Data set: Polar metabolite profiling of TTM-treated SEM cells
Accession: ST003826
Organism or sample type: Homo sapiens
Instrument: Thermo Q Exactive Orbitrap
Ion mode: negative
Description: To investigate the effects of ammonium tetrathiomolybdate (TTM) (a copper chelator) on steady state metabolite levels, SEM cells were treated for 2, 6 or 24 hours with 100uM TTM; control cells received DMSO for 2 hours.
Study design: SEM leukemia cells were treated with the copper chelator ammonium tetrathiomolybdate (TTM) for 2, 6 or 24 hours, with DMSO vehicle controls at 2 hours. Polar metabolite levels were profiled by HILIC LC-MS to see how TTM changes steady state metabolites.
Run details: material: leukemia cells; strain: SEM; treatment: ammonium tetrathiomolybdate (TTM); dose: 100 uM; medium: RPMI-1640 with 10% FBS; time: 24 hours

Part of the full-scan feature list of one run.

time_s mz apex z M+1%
537 293.068 3.8e5 - -
537 383.094 3.2e5 - -
538 195.051 2.8e6 - -
538 540.052 8.8e5 - -
538 383.082 8.2e5 - -
538 171.102 4.5e5 - -
538 135.035 4.1e5 - -
538 185.028 2.0e5 - -
540 259.045 1.6e6 - -
540 662.103 1.4e6 1 24
540 333.067 1.3e6 - -
540 368.088 4.4e5 - -
540 496.033 3.4e5 - -
540 587.109 3.0e5 - -
541 118.051 2.7e6 - -
541 155.000 6.6e5 - -
541 312.036 4.1e5 - -
541 390.084 3.9e5 - -
541 163.113 3.2e5 - -
541 440.048 2.7e5 - -
542 121.029 1.8e6 - -
542 391.079 1.2e6 1 28
542 363.093 9.9e5 - -
542 113.035 7.3e5 - -
542 342.062 5.8e5 - -
542 364.043 2.9e5 - -
542 267.091 2.8e5 - -
542 125.006 2.5e5 - -
542 164.035 2.4e5 - -
543 456.086 1.8e6 - -
543 375.056 1.1e6 - -
543 283.066 7.4e5 - -
543 123.009 5.5e5 - -
543 111.020 4.0e5 - -
543 354.104 3.7e5 - -
543 478.067 3.1e5 - -
543 284.041 3.1e5 - -
543 272.077 3.1e5 - -
544 419.063 2.4e6 1 15
544 165.019 2.2e6 - -
544 466.088 1.7e6 - -
544 409.080 1.2e6 - -
544 80.965 1.0e6 - -
544 295.884 9.2e5 - -
544 300.072 8.6e5 - -
544 421.079 8.4e5 - -
544 418.067 7.4e5 - -
544 127.051 6.9e5 - -
544 401.093 5.2e5 - -
544 111.045 3.3e5 - -
544 595.095 2.7e5 - -
544 352.086 2.6e5 - -
544 322.980 2.5e5 - -
545 306.051 2.1e6 - -
545 325.058 1.8e6 - -
545 437.074 1.5e6 - -
545 173.045 1.4e6 - -
545 435.058 6.3e5 - -
545 236.019 6.1e5 - -
545 391.068 5.8e5 - -
545 523.110 5.7e5 - -
545 236.049 5.6e5 - -
545 271.003 4.0e5 - -
545 436.077 3.9e5 - -
545 320.098 2.3e5 - -
545 420.082 2.3e5 - -
547 397.025 6.3e5 - -
547 346.991 4.6e5 - -
547 293.033 4.4e5 - -
547 200.997 3.3e5 - -
547 240.014 3.1e5 - -
547 247.093 3.0e5 - -
547 509.095 2.9e5 - -
547 352.068 2.4e5 - -
548 266.087 1.7e6 - -
548 465.069 6.6e5 - -
548 408.083 3.5e5 - -
548 451.089 3.4e5 - -
548 394.070 2.5e5 - -
549 379.068 7.2e5 - -
549 297.882 6.4e5 - -
549 178.035 4.5e5 - -
549 151.025 4.2e5 - -
549 224.056 3.6e5 - -
549 349.099 3.5e5 - -
549 433.062 2.5e5 - -
549 293.068 2.4e5 - -
549 463.108 2.3e5 - -
550 497.095 8.8e5 - -
550 493.099 2.4e5 - -
551 184.025 2.7e6 - -
551 131.046 2.6e6 - -
551 171.030 2.2e6 - -
551 351.082 1.5e6 - -
551 152.035 1.3e6 - -
551 186.004 5.8e5 - -
551 475.002 4.0e5 - -
551 188.028 3.7e5 - -
551 262.076 3.4e5 - -
551 471.104 3.0e5 - -
